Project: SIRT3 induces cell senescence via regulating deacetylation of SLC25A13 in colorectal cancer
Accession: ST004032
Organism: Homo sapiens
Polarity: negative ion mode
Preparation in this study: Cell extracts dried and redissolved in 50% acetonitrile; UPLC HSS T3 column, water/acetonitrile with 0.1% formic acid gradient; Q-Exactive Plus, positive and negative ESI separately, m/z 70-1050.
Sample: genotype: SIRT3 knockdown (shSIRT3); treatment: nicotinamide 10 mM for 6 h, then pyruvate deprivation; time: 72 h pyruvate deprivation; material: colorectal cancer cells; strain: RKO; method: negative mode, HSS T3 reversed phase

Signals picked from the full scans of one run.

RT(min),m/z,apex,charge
3.26,790.0772,4.2e5,-
3.26,353.0767,2.7e5,-
3.26,256.0927,2.6e5,-
3.26,456.0821,2.3e5,-
3.28,638.0621,3.7e5,-
3.29,392.0735,6.4e5,1
3.29,792.0872,2.6e5,-
3.29,428.0739,1.8e5,-
3.31,103.0382,9.0e5,-
3.31,326.1092,3.9e5,-
3.31,90.9904,2.1e5,-
3.33,153.0539,2.7e5,-
3.34,151.0243,1.0e6,-
3.36,132.8659,1.3e6,-
3.36,843.0648,1.8e5,-
3.38,344.1085,2.6e5,-
3.39,329.9911,1.8e5,-
3.41,101.0225,1.9e6,-
3.41,523.0508,6.4e5,-
3.41,343.0979,4.6e5,-
3.41,324.9876,3.8e5,-
3.41,723.0637,2.1e5,-
3.41,163.0382,1.8e5,-
3.43,325.9955,1.4e6,1
3.43,524.0576,5.4e5,-
3.43,315.9666,3.9e5,-
3.43,370.9927,3.0e5,-
3.43,872.1222,2.8e5,-
3.43,402.9928,2.6e5,-
3.43,242.9357,2.2e5,-
3.44,374.1189,1.9e6,1
3.44,424.1345,1.9e6,1
3.44,132.8659,1.7e6,-
3.44,424.5665,1.7e6,2
3.44,248.0528,1.3e6,-
3.44,96.8364,5.4e5,-
3.44,841.0637,4.9e5,1
3.44,383.1208,3.7e5,-
3.44,196.0599,3.7e5,-
3.44,366.9982,3.1e5,-
3.44,300.0825,3.1e5,-
3.44,461.0633,2.8e5,-
3.44,242.9418,2.1e5,-
3.44,840.0563,2.0e5,-
3.44,279.0216,2.0e5,-
3.44,519.0567,1.8e5,-
3.44,212.0548,1.7e5,-
3.46,88.0385,1.1e6,-
3.46,171.1009,2.6e5,-
3.48,127.0130,1.5e6,-
3.48,198.0368,2.0e5,-
3.49,289.0832,4.1e5,-
3.49,83.0232,1.8e5,-
3.51,134.0453,1.7e6,1
3.51,707.9973,3.2e5,-
3.51,451.9761,2.0e5,-
3.54,211.8725,2.5e5,-
3.54,215.8670,2.5e5,-
3.54,513.0945,2.0e5,-
3.56,201.8005,2.1e5,-
3.56,248.9202,2.0e5,-
3.56,102.9468,2.0e5,-
3.57,197.8063,1.5e6,-
3.57,195.8092,1.3e6,-
3.57,156.0284,2.8e5,-
3.57,336.8571,2.1e5,-
3.57,224.8255,1.8e5,-
3.59,132.8659,1.8e6,-
3.59,103.9183,7.8e5,-
3.59,253.0915,4.0e5,-
3.59,451.0221,3.0e5,-
3.59,205.8382,2.9e5,-
3.59,196.8927,2.4e5,-
3.59,213.8696,2.2e5,-
3.59,573.5581,2.0e5,-
3.59,222.8283,1.9e5,-
3.59,134.8927,1.8e5,-
3.59,389.9940,1.7e5,-
3.61,363.0332,3.5e5,-
3.61,188.9315,2.8e5,-
3.61,661.9908,2.3e5,-
3.61,112.0385,1.8e5,-
3.62,101.0225,2.0e6,-
3.64,96.8354,4.5e5,-
3.64,207.8352,3.2e5,-
3.64,87.9234,2.1e5,-
3.64,241.8906,1.9e5,-
3.64,288.9058,1.7e5,-
3.66,121.0276,1.7e6,-
3.66,103.0381,8.4e5,-
3.66,422.0856,4.6e5,-
3.66,143.0694,2.5e5,-
3.66,172.0961,2.1e5,-
3.66,502.0885,2.0e5,-
3.66,227.8929,1.8e5,-
3.66,289.0882,1.8e5,-
3.67,134.0453,1.7e6,-
3.67,78.9170,2.4e5,-
3.67,203.0480,2.0e5,-
3.67,487.9070,1.9e5,-
3.67,236.0316,1.9e5,-
3.67,224.9197,1.7e5,-
3.69,146.9215,1.9e5,-
3.69,447.1169,1.9e5,-
3.71,199.8034,7.9e5,-
3.71,635.0627,2.2e5,-
3.72,103.9183,7.9e5,-
3.72,330.0595,3.0e5,-
3.72,201.8005,2.1e5,-
3.74,223.8982,2.3e5,-
3.74,217.8642,1.8e5,-
3.76,367.9253,2.2e6,1
3.76,455.9699,3.8e5,-
3.76,347.1078,3.7e5,-
3.76,371.9194,2.6e5,-
3.76,360.9965,1.8e5,-
3.77,633.1241,9.4e5,1
3.77,365.9284,4.1e5,-
3.77,352.8519,2.5e5,-
3.77,408.8988,1.8e5,-
3.79,132.8659,1.7e6,-
3.79,154.0491,2.0e5,-
3.79,354.0598,1.8e5,-
3.81,147.0644,1.2e6,-
3.81,338.0651,3.4e5,-
3.81,301.0193,2.8e5,-
3.81,359.9877,1.8e5,-
3.82,665.0611,1.0e6,1
3.82,96.8354,5.5e5,-
3.82,401.9067,2.4e5,-
3.82,322.0698,2.3e5,-
3.82,133.0123,1.9e5,-
3.84,121.0276,1.9e6,-
3.84,289.0797,3.7e5,-
3.84,375.9571,3.7e5,-
3.84,529.9178,1.8e5,-
3.85,357.0537,1.1e6,-
3.85,124.0385,5.3e5,-
3.85,664.0534,5.1e5,-
3.85,742.0649,3.9e5,-
3.85,418.0909,3.2e5,-
3.85,191.8534,3.0e5,-
3.85,262.1283,2.4e5,-
3.85,532.9047,1.9e5,-
3.87,91.0018,1.1e6,-
3.87,410.9729,7.7e5,1
3.87,391.1340,6.1e5,-
3.87,123.0069,5.7e5,-
3.87,336.9534,2.9e5,-
3.87,533.9126,2.7e5,-
3.87,148.0419,1.8e5,-
3.87,340.9696,1.8e5,-
3.89,377.9542,1.2e6,-
3.89,385.9874,4.7e5,1
3.89,404.9051,4.3e5,-
3.89,148.0610,3.7e5,-
3.89,164.0335,2.4e5,-
3.89,381.9940,2.4e5,-
3.89,388.9509,2.3e5,-
3.89,372.1038,2.0e5,-
3.89,645.8377,1.9e5,-
3.89,154.0127,1.7e5,-
3.90,573.0559,4.5e5,-
3.90,387.9933,3.8e5,-
3.90,279.0530,2.2e5,-
3.90,138.0541,2.1e5,-
3.92,136.8613,6.3e5,-
3.92,162.0178,4.1e5,-
3.92,133.0487,3.9e5,-
3.92,215.0082,3.9e5,-
3.92,146.0229,2.8e5,-
3.92,377.1185,2.6e5,-
3.92,243.0812,2.6e5,-
3.92,179.9345,2.0e5,-
3.92,339.0666,1.9e5,-
3.93,153.0286,4.8e5,-
3.93,287.0506,4.3e5,-
3.93,242.9419,4.2e5,-
3.93,159.8768,3.8e5,-
3.93,389.9943,3.1e5,-
3.93,182.0442,3.1e5,-
3.93,292.0742,2.9e5,-
3.93,500.9160,2.3e5,-
3.93,243.0850,2.0e5,-
3.95,334.0597,8.3e5,1
3.95,84.9493,3.6e5,-
3.95,157.0488,3.2e5,-
3.95,687.9715,2.7e5,-
3.95,159.0280,2.7e5,-
3.95,546.9210,2.6e5,-
3.95,488.9151,2.5e5,-
3.95,695.0906,2.3e5,-
3.95,386.9749,2.1e5,-
3.95,382.0485,2.1e5,-
3.95,577.0202,2.0e5,-
3.95,289.2219,2.0e5,-
3.97,327.0221,2.0e6,1
3.97,332.9568,1.6e6,1
3.97,369.9223,1.5e6,-
3.97,487.1299,1.2e6,1
